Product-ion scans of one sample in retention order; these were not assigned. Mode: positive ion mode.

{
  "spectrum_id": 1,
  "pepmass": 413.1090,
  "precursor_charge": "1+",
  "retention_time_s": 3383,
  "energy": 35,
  "msms": [[164.9823,2],[395.1681,100]]
}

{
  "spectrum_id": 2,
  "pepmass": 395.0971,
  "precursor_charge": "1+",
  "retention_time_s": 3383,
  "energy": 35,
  "msms": [[118.9321,5],[127.0340,3],[146.9046,100],[147.9353,7],[165.0594,4],[230.9835,6],[291.0680,12],[377.1352,12],[378.1543,2]]
}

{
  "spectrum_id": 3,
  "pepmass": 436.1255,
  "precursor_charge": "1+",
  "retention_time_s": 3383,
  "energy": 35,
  "msms": [[146.9584,96],[255.2632,34],[272.2381,76],[280.1906,16],[290.2103,79],[296.1884,10],[335.1913,18],[352.9496,39],[359.0948,18],[399.2478,8],[400.0480,35],[417.9998,100]]
}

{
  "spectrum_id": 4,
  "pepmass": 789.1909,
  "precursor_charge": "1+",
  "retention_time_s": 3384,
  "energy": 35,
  "msms": [[231.0899,14],[255.1913,12],[273.0806,9],[339.1291,8],[377.0886,15],[395.1065,100],[425.1454,24],[541.1254,21],[607.1908,35],[625.1274,22],[685.3021,24],[727.1636,40],[753.1791,65],[771.0960,34]]
}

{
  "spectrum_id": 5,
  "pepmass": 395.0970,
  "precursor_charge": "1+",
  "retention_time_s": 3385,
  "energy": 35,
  "msms": [[118.9457,4],[126.9581,4],[146.9117,100],[147.9226,6],[164.9716,3],[231.0262,6],[291.0925,11],[377.1289,12]]
}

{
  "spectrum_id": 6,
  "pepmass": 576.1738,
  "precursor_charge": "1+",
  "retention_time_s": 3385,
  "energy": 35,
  "msms": [[395.2040,100],[460.5807,39],[483.6973,31],[558.6542,36]]
}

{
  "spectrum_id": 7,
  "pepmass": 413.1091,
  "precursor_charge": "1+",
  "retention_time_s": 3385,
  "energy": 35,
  "msms": [[146.9961,10],[191.0228,6],[198.9074,5],[201.1978,9],[249.2241,6],[335.2350,6],[340.2479,6],[379.2843,7],[384.2146,5],[395.1945,100],[396.1674,12],[398.1725,6]]
}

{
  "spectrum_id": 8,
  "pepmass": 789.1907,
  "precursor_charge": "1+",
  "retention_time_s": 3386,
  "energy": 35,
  "msms": [[231.0148,15],[255.1541,11],[273.0989,9],[359.0446,8],[377.1299,16],[395.1068,100],[425.1608,26],[541.1166,22],[607.1442,31],[625.1841,22],[685.3036,23],[727.1663,39],[753.1058,66],[771.0954,32]]
}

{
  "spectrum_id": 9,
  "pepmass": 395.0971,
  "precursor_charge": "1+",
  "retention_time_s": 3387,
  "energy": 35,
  "msms": [[119.0031,5],[126.9894,3],[146.9313,100],[148.0156,4],[164.9317,4],[231.0103,6],[291.0973,11],[377.1323,12]]
}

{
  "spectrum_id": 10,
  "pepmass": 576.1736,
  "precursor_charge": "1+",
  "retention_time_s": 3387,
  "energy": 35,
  "msms": [[395.1496,100],[453.3791,9],[558.0923,8]]
}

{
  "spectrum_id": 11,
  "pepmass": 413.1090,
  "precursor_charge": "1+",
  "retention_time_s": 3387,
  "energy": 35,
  "msms": [[190.2358,10],[214.9507,7],[311.1178,9],[377.1193,17],[395.2132,100],[396.2003,67],[397.3827,6]]
}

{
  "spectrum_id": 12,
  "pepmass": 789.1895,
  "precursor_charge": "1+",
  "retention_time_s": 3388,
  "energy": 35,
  "msms": [[231.0930,13],[255.1597,10],[273.1806,8],[339.1720,8],[377.0226,15],[395.1541,100],[425.1650,22],[541.0898,19],[607.1592,30],[625.2396,22],[685.2745,22],[727.2912,31],[753.1268,59],[771.1064,35]]
}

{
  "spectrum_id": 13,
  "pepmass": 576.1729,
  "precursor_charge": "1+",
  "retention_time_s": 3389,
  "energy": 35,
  "msms": [[358.7930,11],[364.1688,10],[395.2051,100],[413.4337,8],[478.2908,10],[548.5563,12],[557.8213,25]]
}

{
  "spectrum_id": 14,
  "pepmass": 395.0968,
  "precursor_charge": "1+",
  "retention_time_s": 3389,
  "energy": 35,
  "msms": [[119.0591,5],[119.9428,3],[146.9318,100],[147.9675,69],[149.0412,24],[164.9312,4],[166.0152,3],[231.0088,4],[232.1053,4],[291.1541,5],[292.1525,10],[293.1677,9],[378.1319,10],[379.1771,15]]
}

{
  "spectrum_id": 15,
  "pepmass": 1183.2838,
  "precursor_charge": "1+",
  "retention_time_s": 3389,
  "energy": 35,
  "msms": [[541.3025,100],[753.4954,52],[788.4561,69],[789.4640,92],[935.3668,56],[936.1960,42],[1098.9008,56]]
}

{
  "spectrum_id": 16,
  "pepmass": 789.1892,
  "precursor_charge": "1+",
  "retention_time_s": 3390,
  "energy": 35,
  "msms": [[231.0168,12],[255.0238,9],[273.1867,7],[377.1115,15],[395.1169,100],[425.1516,17],[541.1312,19],[607.2466,25],[625.1356,17],[685.3161,18],[703.2061,7],[727.2530,24],[753.1167,46],[771.0980,27]]
}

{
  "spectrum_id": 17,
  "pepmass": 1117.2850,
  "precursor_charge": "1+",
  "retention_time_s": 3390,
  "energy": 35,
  "msms": [[617.1873,100]]
}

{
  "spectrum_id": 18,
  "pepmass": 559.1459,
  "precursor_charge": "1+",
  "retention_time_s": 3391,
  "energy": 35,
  "msms": [[341.0991,21],[363.3310,23],[395.2204,88],[399.1353,17],[438.2277,27],[454.9892,32],[470.5145,13],[475.3391,30],[485.9734,13],[515.3480,20],[523.7504,24],[541.2322,100],[542.1301,52],[543.0109,33]]
}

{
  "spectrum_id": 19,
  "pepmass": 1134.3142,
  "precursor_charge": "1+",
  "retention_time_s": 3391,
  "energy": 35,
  "msms": [[634.1218,100],[994.6492,85]]
}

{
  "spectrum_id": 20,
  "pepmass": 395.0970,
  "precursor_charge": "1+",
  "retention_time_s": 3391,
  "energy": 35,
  "msms": [[118.9328,5],[126.9850,4],[146.9556,100],[147.9792,69],[148.9509,25],[164.9907,3],[230.9911,4],[232.0414,4],[233.1088,4],[291.1136,4],[292.0870,8],[293.1741,9],[378.1284,9],[379.1234,13]]
}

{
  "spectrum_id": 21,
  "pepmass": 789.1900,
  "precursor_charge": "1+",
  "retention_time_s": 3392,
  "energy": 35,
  "msms": [[231.1026,12],[255.1789,10],[359.1691,7],[377.0941,14],[395.1393,100],[425.0463,15],[541.1116,21],[607.2507,23],[625.1266,17],[685.2352,20],[703.1953,8],[727.1432,27],[753.1252,47],[771.1273,29]]
}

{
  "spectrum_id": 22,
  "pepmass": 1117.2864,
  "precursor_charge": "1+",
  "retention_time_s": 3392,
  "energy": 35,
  "msms": [[448.3691,100],[466.4550,60],[574.8127,74],[617.1691,100],[618.2118,66]]
}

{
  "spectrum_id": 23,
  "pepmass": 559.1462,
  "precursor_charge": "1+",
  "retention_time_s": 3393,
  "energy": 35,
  "msms": [[255.3190,7],[273.1674,8],[341.0927,7],[353.0457,6],[377.2261,10],[395.1578,33],[423.3275,6],[455.1016,9],[473.1808,7],[500.8636,7],[514.3731,7],[515.0192,12],[532.6440,10],[541.4601,100]]
}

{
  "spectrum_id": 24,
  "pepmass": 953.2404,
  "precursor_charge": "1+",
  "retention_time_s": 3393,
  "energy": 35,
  "msms": [[600.2134,90],[836.6763,100]]
}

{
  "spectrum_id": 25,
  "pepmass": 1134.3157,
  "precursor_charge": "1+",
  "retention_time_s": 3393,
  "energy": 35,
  "msms": [[665.8955,100]]
}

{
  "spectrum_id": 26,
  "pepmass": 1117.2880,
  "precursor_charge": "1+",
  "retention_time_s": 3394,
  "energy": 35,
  "msms": [[367.0685,51],[600.1406,75],[617.3810,44],[618.0106,55],[1099.5239,100],[1100.7090,31]]
}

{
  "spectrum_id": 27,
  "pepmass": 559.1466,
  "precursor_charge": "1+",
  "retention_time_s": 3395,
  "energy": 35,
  "msms": [[233.2154,14],[254.9830,19],[307.3378,8],[341.4020,9],[358.9780,9],[377.0551,15],[395.0787,84],[396.2599,13],[455.3071,43],[505.3778,8],[517.5571,10],[537.5338,9],[541.2287,100],[542.1912,27]]
}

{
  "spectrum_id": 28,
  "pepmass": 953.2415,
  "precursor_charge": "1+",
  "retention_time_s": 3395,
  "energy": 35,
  "msms": [[433.1223,100],[934.6584,67]]
}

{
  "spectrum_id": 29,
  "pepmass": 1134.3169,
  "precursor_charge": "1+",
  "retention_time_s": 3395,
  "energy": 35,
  "msms": [[617.0758,53],[789.4244,19],[1116.4934,100]]
}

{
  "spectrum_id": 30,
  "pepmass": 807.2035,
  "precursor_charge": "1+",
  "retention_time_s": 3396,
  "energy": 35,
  "msms": [[270.9736,76],[274.1503,11],[301.0813,18],[455.0150,11],[475.2764,12],[501.1639,10],[518.1498,23],[519.1786,100],[519.9200,13],[534.0676,11],[720.0703,10],[730.5623,14],[788.5587,11],[789.4839,14]]
}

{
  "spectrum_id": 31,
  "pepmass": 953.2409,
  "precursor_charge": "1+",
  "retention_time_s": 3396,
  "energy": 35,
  "msms": [[508.4674,100],[520.0951,42],[796.3279,70],[818.4203,83],[889.1409,86],[934.4503,35]]
}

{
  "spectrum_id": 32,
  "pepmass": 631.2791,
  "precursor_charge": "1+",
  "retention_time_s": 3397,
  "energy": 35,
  "msms": [[299.2397,3],[434.2923,3],[464.2880,13],[490.2830,2],[587.3029,63],[595.4060,2],[613.2563,100]]
}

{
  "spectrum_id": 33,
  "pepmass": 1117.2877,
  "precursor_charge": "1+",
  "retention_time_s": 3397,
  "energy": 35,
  "msms": [[450.1830,11],[540.4056,10],[617.2844,100],[618.4041,80],[748.2802,11],[925.5016,12],[1059.2986,11],[1075.5298,15],[1087.5587,15],[1099.6877,6],[1101.4861,17]]
}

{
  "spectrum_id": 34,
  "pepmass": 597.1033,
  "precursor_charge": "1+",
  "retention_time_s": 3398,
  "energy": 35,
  "msms": [[302.3345,2],[389.1209,14],[433.0603,100],[451.2751,4],[511.2120,8],[553.1630,69],[578.4303,3]]
}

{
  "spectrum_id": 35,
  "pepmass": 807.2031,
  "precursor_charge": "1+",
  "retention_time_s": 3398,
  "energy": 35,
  "msms": [[271.1609,82],[433.1424,8],[519.2180,100],[520.4234,17],[559.1771,9],[604.3066,12],[626.5104,10],[672.1840,7],[720.4894,13],[747.3692,6],[770.7358,10],[774.3800,14],[788.4773,20],[789.3970,8]]
}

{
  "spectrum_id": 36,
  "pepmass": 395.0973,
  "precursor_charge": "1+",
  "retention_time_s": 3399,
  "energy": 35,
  "msms": [[118.9663,4],[126.9967,3],[146.9210,100],[165.0710,5],[231.0317,5],[291.1700,13],[377.2187,12]]
}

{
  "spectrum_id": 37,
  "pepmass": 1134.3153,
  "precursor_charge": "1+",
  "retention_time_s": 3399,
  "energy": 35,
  "msms": [[532.5483,36],[631.6401,36],[633.4740,100],[724.6281,33],[766.6362,19],[986.2485,48],[999.6907,52],[1116.0725,24]]
}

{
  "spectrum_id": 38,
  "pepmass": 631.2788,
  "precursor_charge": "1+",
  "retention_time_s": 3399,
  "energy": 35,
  "msms": [[299.1621,3],[434.3138,2],[464.3840,12],[490.3574,2],[587.2707,63],[595.2783,2],[613.3121,100]]
}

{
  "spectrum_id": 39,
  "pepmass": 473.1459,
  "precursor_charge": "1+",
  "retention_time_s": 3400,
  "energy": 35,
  "msms": [[176.9890,19],[179.1443,17],[273.2785,26],[289.3495,26],[351.0120,21],[365.0818,24],[399.3731,36],[427.6827,51],[429.3012,60],[431.0845,21],[435.2171,46],[437.4407,24],[446.4742,21],[455.3813,100]]
}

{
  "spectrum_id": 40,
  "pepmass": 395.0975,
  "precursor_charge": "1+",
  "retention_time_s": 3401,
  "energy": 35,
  "msms": [[119.0447,5],[126.9947,3],[146.9272,100],[165.0742,5],[231.1009,5],[291.1179,13],[377.1803,12]]
}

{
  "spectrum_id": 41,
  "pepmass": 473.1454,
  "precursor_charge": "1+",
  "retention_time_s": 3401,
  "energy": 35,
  "msms": [[273.0648,33],[302.3284,49],[309.0814,27],[311.0714,39],[327.0992,36],[329.3210,81],[408.3626,79],[428.3466,43],[429.1186,100],[430.4906,39],[454.4541,43],[455.2699,40],[456.9087,66],[463.8105,36]]
}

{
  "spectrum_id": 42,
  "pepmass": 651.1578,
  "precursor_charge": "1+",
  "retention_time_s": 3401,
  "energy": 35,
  "msms": [[271.1021,100],[403.2469,2],[433.1907,5],[475.2139,3],[519.1716,61],[565.2280,6]]
}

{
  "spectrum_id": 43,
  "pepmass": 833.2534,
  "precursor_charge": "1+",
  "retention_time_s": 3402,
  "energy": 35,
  "msms": [[271.0951,59],[433.0915,8],[475.2170,2],[519.1672,100],[585.2802,6],[815.3233,2]]
}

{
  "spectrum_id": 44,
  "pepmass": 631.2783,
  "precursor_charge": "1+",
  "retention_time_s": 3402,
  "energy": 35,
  "msms": [[299.1806,3],[434.3502,3],[464.3066,12],[490.3144,2],[587.3146,62],[595.3381,2],[613.3166,100]]
}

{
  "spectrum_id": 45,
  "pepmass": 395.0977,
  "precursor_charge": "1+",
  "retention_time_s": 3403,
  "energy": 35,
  "msms": [[118.9998,5],[127.0328,3],[146.9350,100],[165.0157,5],[231.0807,4],[291.1149,12],[377.2432,13]]
}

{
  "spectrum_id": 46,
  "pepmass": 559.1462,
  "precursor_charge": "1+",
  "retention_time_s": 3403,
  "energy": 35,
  "msms": [[173.0368,6],[273.1693,19],[277.0746,6],[283.0311,6],[311.3206,7],[323.2766,5],[377.0629,36],[395.2051,100],[455.3928,16],[523.0845,23],[535.2578,8],[540.4470,23],[541.2999,69],[542.3463,14]]
}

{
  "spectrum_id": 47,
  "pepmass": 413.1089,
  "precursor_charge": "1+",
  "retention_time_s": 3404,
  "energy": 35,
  "msms": [[158.8199,8],[161.0041,9],[192.1913,8],[198.2271,8],[209.2438,8],[228.1641,8],[257.1176,9],[283.3561,9],[367.0465,25],[371.4301,20],[376.4435,8],[377.2646,13],[394.2614,77],[395.3290,100]]
}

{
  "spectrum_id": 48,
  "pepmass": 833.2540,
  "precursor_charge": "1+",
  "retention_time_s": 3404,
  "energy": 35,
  "msms": [[271.1044,54],[433.1959,8],[475.2216,2],[519.1416,100],[585.2723,6]]
}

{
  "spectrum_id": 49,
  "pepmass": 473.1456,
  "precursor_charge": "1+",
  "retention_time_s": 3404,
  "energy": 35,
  "msms": [[182.9442,37],[183.9931,37],[205.1394,44],[320.2892,33],[325.3189,47],[427.2227,27],[428.3868,47],[432.2353,47],[437.0271,30],[441.1125,37],[446.4086,40],[455.3618,100],[456.4360,56],[458.2425,30]]
}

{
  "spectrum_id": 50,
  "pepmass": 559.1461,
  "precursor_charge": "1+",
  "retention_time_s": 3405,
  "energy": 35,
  "msms": [[231.1975,10],[311.2170,11],[340.6932,7],[359.0701,7],[377.3995,7],[395.1678,100],[397.1509,7],[408.2685,7],[455.3923,13],[472.9535,9],[507.7651,8],[515.3355,8],[540.4200,21],[541.3031,76]]
}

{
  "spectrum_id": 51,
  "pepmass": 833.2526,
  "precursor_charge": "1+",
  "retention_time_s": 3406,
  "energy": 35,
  "msms": [[271.0821,60],[433.1750,8],[475.2583,2],[519.1747,100],[585.2302,5],[815.2526,2]]
}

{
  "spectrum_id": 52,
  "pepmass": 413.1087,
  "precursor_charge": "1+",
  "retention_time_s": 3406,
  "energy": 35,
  "msms": [[185.0568,13],[199.0570,7],[208.8896,13],[216.1620,7],[281.3296,8],[301.3424,13],[312.8840,8],[349.1673,18],[371.0674,11],[385.1310,11],[394.3261,53],[395.3608,100],[397.1719,16],[403.3628,8]]
}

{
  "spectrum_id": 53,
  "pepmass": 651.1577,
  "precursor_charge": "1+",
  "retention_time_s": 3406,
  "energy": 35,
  "msms": [[271.0726,100],[403.2567,2],[433.1486,6],[475.2030,3],[519.1453,66],[565.1349,6]]
}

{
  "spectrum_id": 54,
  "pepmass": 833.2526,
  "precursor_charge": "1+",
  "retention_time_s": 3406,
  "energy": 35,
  "msms": [[271.1204,50],[433.1430,8],[475.2123,2],[519.1523,100],[585.2226,5]]
}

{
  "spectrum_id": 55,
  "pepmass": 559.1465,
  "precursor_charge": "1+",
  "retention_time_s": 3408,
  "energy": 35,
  "msms": [[294.2327,8],[384.1558,7],[395.2053,100],[397.4709,9],[411.3204,9],[422.1664,8],[455.4376,16],[505.3047,12],[509.2999,11],[514.5247,9],[515.4931,21],[531.9687,9],[540.4064,51],[541.2863,99]]
}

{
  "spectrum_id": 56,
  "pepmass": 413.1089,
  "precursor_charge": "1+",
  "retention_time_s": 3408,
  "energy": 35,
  "msms": [[120.9258,5],[189.0027,6],[282.1791,6],[299.2183,12],[301.2663,12],[305.0762,6],[341.2300,8],[352.3843,6],[367.6897,9],[376.1664,27],[377.3794,10],[385.0181,15],[394.4013,81],[395.3457,100]]
}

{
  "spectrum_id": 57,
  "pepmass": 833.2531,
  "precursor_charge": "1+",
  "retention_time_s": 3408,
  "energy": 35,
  "msms": [[271.1371,49],[433.2047,8],[475.2191,2],[519.1496,100],[585.2574,5]]
}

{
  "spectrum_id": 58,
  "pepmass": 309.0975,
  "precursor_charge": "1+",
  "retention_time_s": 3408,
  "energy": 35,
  "msms": [[146.9352,100],[165.0602,5],[273.2501,2],[291.0879,19]]
}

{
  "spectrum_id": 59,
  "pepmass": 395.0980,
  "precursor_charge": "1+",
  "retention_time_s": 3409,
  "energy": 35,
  "msms": [[118.9777,4],[127.0041,3],[146.9008,100],[148.0340,12],[165.0079,4],[230.9720,2],[291.0774,10],[292.1866,3],[377.1608,11],[378.1960,4]]
}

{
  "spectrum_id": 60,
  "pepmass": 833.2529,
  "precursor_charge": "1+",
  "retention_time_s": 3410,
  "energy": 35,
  "msms": [[271.1174,49],[433.1852,8],[475.1752,2],[519.1582,100],[585.2462,5]]
}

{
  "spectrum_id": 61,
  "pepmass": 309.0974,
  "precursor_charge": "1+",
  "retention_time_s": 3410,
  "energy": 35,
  "msms": [[146.9014,100],[165.0323,4],[291.2392,18]]
}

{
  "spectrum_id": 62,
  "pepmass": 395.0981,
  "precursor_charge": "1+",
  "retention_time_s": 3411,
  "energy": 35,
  "msms": [[118.9614,5],[127.0100,4],[146.9543,100],[148.0145,11],[165.0209,4],[231.0787,2],[291.1220,11],[292.1765,2],[377.1518,12],[378.1806,3]]
}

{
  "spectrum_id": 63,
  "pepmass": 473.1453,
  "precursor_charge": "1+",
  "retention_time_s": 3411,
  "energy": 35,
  "msms": [[203.1844,19],[289.9959,27],[337.0664,88],[353.2770,24],[360.2113,19],[393.1925,40],[399.3207,28],[429.4854,34],[438.2466,66],[441.9653,32],[456.3627,100],[457.7155,26],[459.2433,52],[460.3893,59]]
}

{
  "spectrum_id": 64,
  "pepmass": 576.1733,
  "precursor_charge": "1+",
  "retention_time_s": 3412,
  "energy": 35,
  "msms": [[255.1467,2],[325.1304,3],[345.1464,9],[359.1869,2],[395.2186,100],[429.0427,11],[447.2068,35],[465.1839,52],[482.1498,2],[541.2366,3],[556.8458,4],[557.8148,3],[558.5863,17]]
}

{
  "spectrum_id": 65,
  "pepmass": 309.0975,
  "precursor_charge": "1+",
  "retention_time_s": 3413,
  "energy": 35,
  "msms": [[146.9078,100],[165.0376,5],[291.0551,20]]
}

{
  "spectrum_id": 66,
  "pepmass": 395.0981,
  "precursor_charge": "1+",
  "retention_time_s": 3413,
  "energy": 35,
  "msms": [[118.9628,5],[126.9983,3],[146.9123,100],[147.9943,16],[165.0221,4],[231.0908,2],[291.1454,10],[292.1246,3],[377.1536,12],[378.2662,4]]
}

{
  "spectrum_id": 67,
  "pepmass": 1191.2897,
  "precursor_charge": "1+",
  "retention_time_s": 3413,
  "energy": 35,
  "msms": [[433.1929,10],[475.3995,4],[519.2266,81],[597.2083,6],[761.2049,13],[779.1132,26],[845.4216,19],[943.3700,14],[973.2502,5],[1009.2305,7],[1027.3069,100],[1105.2916,5],[1129.1853,6],[1173.4741,4]]
}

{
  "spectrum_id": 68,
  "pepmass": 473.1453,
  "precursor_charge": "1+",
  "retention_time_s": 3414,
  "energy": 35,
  "msms": [[194.9832,28],[293.2621,26],[354.4000,44],[365.2957,42],[391.2911,66],[413.8113,23],[417.3731,26],[430.3716,24],[441.2867,31],[446.3896,21],[455.1802,100],[456.2616,37],[457.8680,40],[467.1006,32]]
}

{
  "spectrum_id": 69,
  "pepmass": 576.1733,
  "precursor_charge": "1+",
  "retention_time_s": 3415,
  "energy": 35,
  "msms": [[165.0459,3],[216.9450,3],[234.2165,2],[325.1915,3],[345.1074,15],[359.0740,2],[395.0416,100],[429.1259,19],[447.2465,39],[465.1063,79],[482.2234,2],[541.1163,3],[557.5224,5],[558.6149,30]]
}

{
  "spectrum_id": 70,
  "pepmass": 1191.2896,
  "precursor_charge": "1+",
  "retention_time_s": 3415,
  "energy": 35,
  "msms": [[433.0858,5],[519.2141,97],[579.4990,5],[596.9861,7],[615.1693,8],[725.0950,7],[743.2148,9],[761.2603,7],[779.1697,35],[827.2764,7],[845.3240,10],[943.0137,25],[1009.2090,14],[1027.2563,100]]
}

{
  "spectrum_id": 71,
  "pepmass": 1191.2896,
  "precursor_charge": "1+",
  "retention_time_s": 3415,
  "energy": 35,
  "msms": [[433.2416,5],[519.1910,100],[561.0974,2],[597.3065,4],[761.2075,3],[779.1740,9],[845.1755,7],[943.2179,6],[991.1891,4],[1009.1171,8],[1027.2295,68],[1173.0887,2]]
}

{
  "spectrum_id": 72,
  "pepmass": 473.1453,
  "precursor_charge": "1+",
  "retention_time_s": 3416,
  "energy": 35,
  "msms": [[286.2246,9],[365.2281,12],[388.0516,15],[400.4073,8],[407.1540,12],[411.2719,8],[415.1575,12],[445.3053,14],[447.2383,9],[450.9737,15],[455.4668,100],[456.3779,54],[462.0953,15],[464.7574,19]]
}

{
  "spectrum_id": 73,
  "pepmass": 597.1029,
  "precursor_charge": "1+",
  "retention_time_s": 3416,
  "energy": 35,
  "msms": [[223.1806,10],[301.1685,7],[302.1968,7],[389.1152,14],[431.8840,2],[433.1442,100],[451.1048,3],[464.2720,4],[511.2720,5],[553.1677,88],[560.4195,3],[566.4297,3],[578.3350,11],[579.4147,8]]
}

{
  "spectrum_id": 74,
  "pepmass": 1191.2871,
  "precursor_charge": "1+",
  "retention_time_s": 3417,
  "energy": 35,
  "msms": [[519.2346,76],[543.0742,5],[597.3255,17],[725.0970,4],[761.5163,3],[779.1619,47],[821.3832,5],[827.4440,6],[845.3126,17],[943.0077,23],[991.1583,3],[997.2405,5],[1009.3491,19],[1027.1874,100]]
}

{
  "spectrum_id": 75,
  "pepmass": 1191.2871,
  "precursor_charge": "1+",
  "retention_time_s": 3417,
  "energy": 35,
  "msms": [[433.1379,4],[519.2115,100],[597.2611,3],[779.1857,11],[845.2029,5],[943.2760,5],[991.2372,3],[1009.2080,9],[1027.1539,61]]
}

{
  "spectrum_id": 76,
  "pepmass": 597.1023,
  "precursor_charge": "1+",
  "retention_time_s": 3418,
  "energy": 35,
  "msms": [[223.2389,19],[300.9550,4],[302.0919,3],[376.4169,3],[389.1484,16],[417.2089,3],[433.1909,100],[451.1627,4],[463.2062,3],[511.3058,11],[553.1534,93],[578.2742,9],[579.1419,13],[579.8443,2]]
}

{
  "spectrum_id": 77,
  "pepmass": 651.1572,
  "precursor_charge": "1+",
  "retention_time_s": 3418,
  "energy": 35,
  "msms": [[271.0787,100],[272.1107,16],[403.1895,3],[433.0735,5],[475.1953,4],[519.1880,66],[520.1550,17],[565.1000,6],[566.1791,3]]
}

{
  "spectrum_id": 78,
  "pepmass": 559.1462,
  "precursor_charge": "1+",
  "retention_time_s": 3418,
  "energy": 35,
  "msms": [[199.1900,15],[319.3326,10],[387.1843,11],[398.3036,11],[456.2364,11],[507.2781,12],[515.3766,28],[523.2836,18],[525.7176,22],[528.4153,34],[541.2695,100],[542.2431,81],[543.8193,13],[551.1288,33]]
}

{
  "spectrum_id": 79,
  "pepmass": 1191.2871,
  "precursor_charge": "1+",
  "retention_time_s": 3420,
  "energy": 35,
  "msms": [[433.1416,5],[519.1323,100],[561.2488,2],[597.2024,5],[761.2233,3],[779.2186,10],[845.2474,6],[943.2271,6],[991.2224,4],[1009.2053,12],[1027.1477,64]]
}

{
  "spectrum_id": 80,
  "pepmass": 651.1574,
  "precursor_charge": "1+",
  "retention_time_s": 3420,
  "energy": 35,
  "msms": [[271.1028,100],[272.1684,15],[403.2572,2],[433.1395,5],[475.1189,4],[519.1395,65],[520.2329,17],[565.0638,7],[566.1959,2]]
}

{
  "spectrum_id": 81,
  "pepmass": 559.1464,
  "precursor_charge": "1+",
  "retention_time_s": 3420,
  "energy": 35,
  "msms": [[227.2546,15],[377.0207,17],[385.2267,27],[395.7254,35],[398.0503,31],[436.2069,23],[456.4163,15],[478.2265,16],[515.3708,26],[516.3685,19],[532.3257,15],[541.5161,47],[542.3665,100],[550.0591,33]]
}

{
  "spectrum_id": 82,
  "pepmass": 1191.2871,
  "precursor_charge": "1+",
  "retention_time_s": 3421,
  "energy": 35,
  "msms": [[433.2467,6],[519.1438,100],[520.1614,83],[597.2119,4],[762.1771,4],[779.1993,10],[780.3077,12],[846.1970,8],[944.2192,11],[992.0542,5],[1009.3849,5],[1010.2717,12],[1027.1641,23],[1028.2699,98]]
}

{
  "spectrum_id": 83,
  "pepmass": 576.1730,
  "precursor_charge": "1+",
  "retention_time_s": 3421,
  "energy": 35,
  "msms": [[309.2911,4],[325.1205,5],[345.1895,14],[358.8609,5],[395.0464,83],[396.0774,29],[429.0355,27],[430.2177,6],[447.1437,62],[448.1275,9],[465.0688,100],[466.1667,14],[558.5520,23],[559.4271,10]]
}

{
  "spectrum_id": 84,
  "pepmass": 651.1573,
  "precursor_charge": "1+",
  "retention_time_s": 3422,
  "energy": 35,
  "msms": [[271.0797,100],[272.1592,23],[403.2997,2],[433.0805,4],[434.2275,2],[475.2136,3],[519.1555,64],[520.2399,25],[565.0961,5],[566.1703,2]]
}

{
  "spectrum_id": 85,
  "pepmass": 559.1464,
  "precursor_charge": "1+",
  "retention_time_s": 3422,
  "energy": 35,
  "msms": [[265.1351,13],[271.2187,17],[301.2119,13],[377.0020,16],[397.0154,15],[487.5021,21],[495.4578,12],[514.2485,23],[518.9022,28],[523.4992,19],[527.3107,12],[541.1612,83],[542.2479,100],[550.2897,20]]
}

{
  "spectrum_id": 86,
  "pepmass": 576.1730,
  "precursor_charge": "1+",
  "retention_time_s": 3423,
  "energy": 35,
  "msms": [[255.1467,6],[325.6794,5],[329.1622,4],[344.9992,20],[395.0530,94],[396.1129,30],[429.0959,38],[430.1276,5],[447.2115,53],[465.0728,100],[466.1010,22],[486.1265,5],[558.0814,29],[559.0464,26]]
}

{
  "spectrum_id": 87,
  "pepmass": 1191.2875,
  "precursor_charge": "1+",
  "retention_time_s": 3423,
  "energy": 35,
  "msms": [[433.2155,6],[434.1833,3],[519.1340,100],[520.1236,73],[762.3019,4],[779.1442,9],[780.1161,17],[845.6617,7],[846.2969,7],[944.1519,12],[1009.1600,4],[1010.1608,11],[1027.2871,20],[1028.2393,97]]
}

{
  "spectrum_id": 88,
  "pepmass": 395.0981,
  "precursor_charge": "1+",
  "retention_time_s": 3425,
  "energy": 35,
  "msms": [[118.9365,5],[126.9746,3],[146.9213,100],[164.9905,5],[231.0569,3],[291.0696,13],[377.2002,11]]
}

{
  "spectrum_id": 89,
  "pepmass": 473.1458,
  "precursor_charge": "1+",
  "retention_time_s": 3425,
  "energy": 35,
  "msms": [[163.0190,16],[199.1178,24],[204.0949,22],[220.1815,18],[323.0956,16],[398.4067,26],[427.0694,58],[429.3121,16],[433.4160,16],[445.2823,17],[450.1113,19],[454.4091,98],[455.4753,100],[463.7399,22]]
}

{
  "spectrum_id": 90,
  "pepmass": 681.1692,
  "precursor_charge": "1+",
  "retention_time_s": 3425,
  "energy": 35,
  "msms": [[258.0984,3],[286.0563,10],[301.1271,100],[302.1855,7],[433.1899,2],[463.0670,4],[464.1437,2],[505.1115,3],[549.2123,46],[595.1494,7],[662.4075,3]]
}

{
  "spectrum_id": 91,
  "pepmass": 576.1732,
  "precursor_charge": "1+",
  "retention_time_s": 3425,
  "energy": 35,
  "msms": [[301.3032,4],[345.1109,8],[395.0529,100],[396.1539,31],[429.0344,19],[447.1834,31],[448.3459,6],[465.0408,77],[466.1505,8],[515.2564,4],[557.7470,7],[558.4975,23],[559.3490,21],[560.1082,4]]
}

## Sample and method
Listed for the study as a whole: Petroselinum crispum, blank sample
Acquired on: LTQ-FT (Thermo Fisher Scientific)
This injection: tissue: shoot; treatment: cultivation shelf grown, 34S labeled; cultivar: Paramount
Data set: LC-MS analysis of parsley
Accession: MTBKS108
